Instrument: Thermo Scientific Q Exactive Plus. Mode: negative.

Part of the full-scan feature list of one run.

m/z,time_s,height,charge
614.3310,781,8.0e4,-
656.1660,782,4.8e5,1
363.2542,782,4.5e5,-
520.3644,782,4.3e5,1
89.0244,782,3.9e5,-
634.1455,782,2.2e5,-
365.2697,782,1.5e5,-
243.1966,782,1.4e5,-
703.1332,782,8.9e4,-
575.1083,782,8.5e4,-
339.2540,782,4.8e5,1
469.1077,782,3.1e5,-
527.3047,782,1.4e5,1
491.3381,782,8.7e4,-
737.1580,783,1.1e5,-
269.2125,783,8.7e4,-
293.2124,784,1.8e5,1
763.1729,784,1.1e5,1
555.2999,785,6.3e5,1
383.2418,785,3.2e5,-
400.2705,785,3.0e5,-
635.1258,785,1.3e5,1
431.3165,785,1.2e5,1
422.2527,785,8.8e4,-
553.1432,785,1.0e6,1
409.3437,785,1.0e6,1
592.1539,785,4.2e5,1
363.2543,785,3.8e5,1
433.2961,785,3.0e5,1
570.1332,785,1.9e5,1
229.1447,785,1.6e5,-
564.3310,785,1.2e5,-
505.3176,785,8.1e4,-
305.2124,785,7.8e4,-
241.1812,785,7.8e4,-
476.2783,786,6.3e5,1
389.2695,786,6.1e5,1
681.1678,786,4.3e5,1
457.2573,786,4.0e5,1
313.0787,786,3.4e5,-
474.2860,786,2.4e5,1
720.1788,786,2.1e5,1
698.1577,786,1.3e5,-
496.2679,786,9.2e4,-
519.1298,787,1.5e5,-
527.3403,787,8.6e4,1
787.4199,787,7.8e4,-
572.1312,787,5.4e5,1
550.1106,787,3.5e5,-
444.3330,787,1.4e5,-
577.1350,788,1.6e5,1
699.1374,789,1.0e5,1
365.2699,789,8.1e4,-
535.3100,789,4.9e5,1
483.2693,789,3.2e5,1
229.1809,789,2.1e5,-
443.3491,789,1.1e5,-
699.3807,789,1.1e5,1
495.2789,789,9.9e4,1
317.2122,789,7.6e4,-
617.1551,789,7.9e5,1
656.1661,789,4.3e5,1
577.3745,789,4.0e5,1
392.2630,789,3.2e5,1
634.1453,789,2.3e5,1
433.3321,789,2.0e5,1
522.2797,789,1.3e5,-
784.2139,789,1.1e5,1
674.3364,789,7.7e4,1
501.3205,789,7.6e4,1
575.1195,790,2.4e5,1
520.2655,790,7.6e4,-
329.2699,791,1.0e5,-
431.2802,791,8.3e4,1
636.1436,792,8.1e5,1
614.1229,792,3.9e5,-
192.9289,792,1.5e5,-
277.1446,792,1.2e5,-
333.1354,792,1.1e5,1
763.1717,792,1.0e5,1
146.9235,792,9.1e4,-
665.1199,792,8.5e4,-
101.9808,792,5.2e5,-
520.3643,792,3.1e5,1
540.3305,792,1.8e5,-
402.2862,792,9.7e4,-
441.2982,792,8.4e4,-
499.3100,793,5.3e5,1
241.1811,793,3.1e5,-
464.1596,793,2.9e5,1
425.1489,793,1.9e5,1
361.1327,793,1.4e5,1
809.2161,793,1.2e5,-
379.1435,793,7.9e4,-
449.3270,793,8.1e5,1
495.3327,793,6.5e5,1
681.1675,793,6.4e5,1
720.1783,793,3.2e5,1
698.1578,793,1.9e5,1
517.3149,793,1.3e5,1
407.1383,793,1.1e5,-
534.3436,793,1.1e5,-
405.2646,793,9.9e4,1
311.2228,794,8.5e5,1
491.3377,794,1.0e5,-
333.2049,794,7.7e4,-
541.3203,795,9.0e5,1
297.1529,795,7.8e5,1
419.2802,795,3.0e5,1
447.3115,795,2.1e5,1
527.3048,795,2.0e5,1
699.3808,795,1.6e5,1
363.2155,795,9.6e4,-
700.1559,795,4.9e5,-
678.1351,795,2.6e5,-
577.3747,795,1.5e5,-
550.1106,796,1.6e5,-
341.2697,796,1.5e5,-
326.9033,796,1.0e5,-
745.1802,797,3.5e5,1
784.2139,797,1.9e5,1
762.1925,797,1.2e5,1
365.2698,797,1.5e5,-
497.2946,797,1.4e5,-
549.2893,797,1.3e5,1
270.2077,797,1.2e5,1
538.1788,797,1.1e5,1
520.2657,798,6.7e5,1
559.2765,798,2.6e5,1
385.2708,798,1.7e5,1
588.2532,798,1.6e5,1
505.3536,798,1.3e5,1
537.2948,798,1.3e5,1
552.2033,798,1.2e5,-
905.6163,798,1.1e5,-
759.5331,798,1.0e5,1
319.2279,798,8.7e4,-
725.1576,798,6.5e5,1
764.1907,798,3.3e5,1
742.1478,798,1.7e5,-
271.2280,799,6.3e5,1
479.3377,799,6.0e5,1
572.1311,799,2.1e5,1
809.2160,799,1.9e5,1
477.3582,799,1.1e5,1
269.2124,799,1.1e5,-
636.1432,800,9.0e5,1
446.2909,800,5.5e5,1
614.1225,800,5.4e5,1
447.1611,800,1.2e5,-
587.1038,800,1.2e5,-
579.3413,800,1.1e5,-
848.2526,800,1.0e5,1
608.3183,800,9.6e4,-
291.1966,801,2.5e5,-
449.3270,801,2.0e5,1
358.2598,801,1.5e5,-
465.3220,801,1.3e5,-
496.2680,801,4.7e5,1
267.1966,801,3.6e5,1
845.2422,801,2.9e5,1
378.2319,801,2.8e5,1
789.1926,801,2.6e5,1
828.2050,801,1.6e5,1
363.2153,801,9.7e4,-
806.1833,801,8.9e4,-
313.2384,802,1.9e5,1
700.1558,803,1.0e6,1
678.1351,803,5.5e5,1
491.3377,803,1.7e5,1
173.9262,803,1.5e5,-
581.0134,803,1.3e5,-
651.1161,803,1.1e5,1
853.2320,803,9.5e4,1
588.1294,803,9.4e4,-
253.9371,803,8.2e4,-
583.0103,803,8.1e4,-
873.2557,804,9.6e4,1
411.3592,805,3.8e5,1
497.2845,805,3.0e5,1
221.1548,805,2.8e5,1
536.2954,805,1.4e5,-
439.2465,805,1.3e5,1
285.2072,805,1.1e5,-
463.3430,805,8.4e4,-
635.1516,806,5.5e5,1
345.2435,806,3.5e5,1
742.1477,806,3.1e5,1
674.1626,806,2.1e5,-
373.0451,806,1.2e5,-
191.0075,807,4.7e5,1
485.1156,807,1.8e5,1
389.1970,807,1.1e5,-
259.1915,807,9.3e4,-
764.1905,807,8.3e5,1
621.1248,807,4.0e5,-
1197.2754,807,3.0e5,1
394.8905,807,7.8e4,-
478.2939,808,2.8e5,1
461.3273,808,2.2e5,1
